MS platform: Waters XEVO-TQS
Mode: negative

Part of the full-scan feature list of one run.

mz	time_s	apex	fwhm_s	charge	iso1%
360.425	314	1.1e7	16	-	-
360.681	314	1.1e7	18	-	-
238.815	314	1.1e7	14	-	-
360.553	314	1.1e7	12	-	-
360.745	314	1.1e7	14	-	-
360.809	314	1.1e7	16	-	-
183.387	314	1.0e7	143	-	-
238.559	314	9.4e6	18	-	-
360.297	314	9.2e6	12	-	-
239.071	314	9.1e6	14	-	-
360.233	314	8.9e6	12	-	-
360.169	314	8.7e6	12	-	-
197.212	314	8.3e6	22	-	-
360.937	314	8.2e6	18	-	-
362.793	314	8.2e6	20	-	-
218.269	314	7.9e6	14	-	-
447.216	314	7.8e6	16	-	-
538.551	314	7.3e6	16	-	-
348.328	314	7.2e6	71	-	-
362.537	314	7.2e6	18	-	-
538.359	314	7.0e6	10	-	-
219.294	314	7.0e6	16	-	-
362.729	314	6.8e6	16	-	-
361.001	314	6.7e6	20	-	-
324.966	314	6.5e6	27	-	-
538.487	314	6.3e6	10	-	-
586.939	314	5.8e6	20	-	-
488.499	314	5.6e6	67	-	-
587.131	314	5.5e6	24	-	-
447.280	314	5.5e6	16	-	-
362.281	314	5.5e6	16	-	-
488.755	314	5.4e6	63	-	-
324.710	314	5.0e6	45	-	-
458.417	314	4.5e6	16	-	-
282.851	314	4.5e6	27	-	-
458.609	314	4.3e6	12	-	-
585.467	316	2.1e7	43	-	-
585.915	316	1.8e7	45	-	-
585.851	316	1.8e7	41	-	-
447.152	316	1.7e7	10	-	-
586.171	316	1.7e7	39	-	-
585.979	316	1.7e7	45	-	-
586.107	316	1.6e7	43	-	-
586.299	316	1.6e7	37	-	-
586.363	316	1.3e7	35	-	-
238.879	316	1.3e7	10	-	-
348.840	316	1.2e7	63	-	-
238.751	316	1.1e7	12	-	-
238.623	316	1.1e7	12	-	-
238.687	316	1.1e7	14	-	-
238.431	316	1.0e7	14	-	-
238.495	316	9.5e6	14	-	-
360.361	316	9.1e6	20	-	-
239.007	316	8.8e6	12	-	-
360.873	316	8.6e6	18	-	-
362.857	316	7.6e6	12	-	-
362.921	316	7.3e6	10	-	-
239.135	316	7.1e6	12	-	-
184.091	316	6.1e6	75	-	-
587.067	316	6.1e6	14	-	-
586.619	316	6.0e6	27	-	-
586.747	316	5.9e6	22	-	-
586.875	316	5.1e6	12	-	-
586.811	316	5.1e6	22	-	-
362.153	316	4.5e6	14	-	-
587.259	316	4.4e6	14	-	-
460.273	316	4.4e6	8	-	-
585.531	318	2.0e7	35	-	-
586.235	318	1.6e7	45	-	-
348.520	318	9.7e6	67	-	-
584.443	318	9.1e6	39	-	-
238.367	318	6.4e6	10	-	-
239.199	318	6.4e6	12	-	-
166.553	318	5.4e6	77	-	-
367.017	320	1.9e7	71	-	-
367.081	320	1.5e7	75	-	-
348.584	320	1.1e7	53	-	-
348.648	320	1.0e7	67	-	-
586.491	320	8.6e6	45	-	-
183.707	320	7.9e6	75	-	-
366.185	320	6.9e6	59	-	-
166.745	320	6.7e6	75	-	-
183.451	320	6.3e6	90	-	-
586.555	320	5.9e6	35	-	-
167.065	320	5.8e6	77	-	-
166.873	320	5.7e6	63	-	-
282.659	320	5.2e6	59	-	-
458.545	320	4.8e6	22	-	-
366.569	322	2.4e7	71	-	-
366.633	322	2.3e7	69	-	-
585.723	322	2.0e7	43	-	-
236.703	322	1.8e7	16	-	-
236.767	322	1.7e7	18	-	-
231.007	322	1.4e7	22	-	-
236.511	322	1.3e7	18	-	-
228.830	322	1.2e7	112	-	-
366.249	322	1.2e7	59	-	-
237.151	322	8.6e6	18	-	-
348.456	322	8.2e6	69	-	-
462.321	322	6.6e6	14	-	-
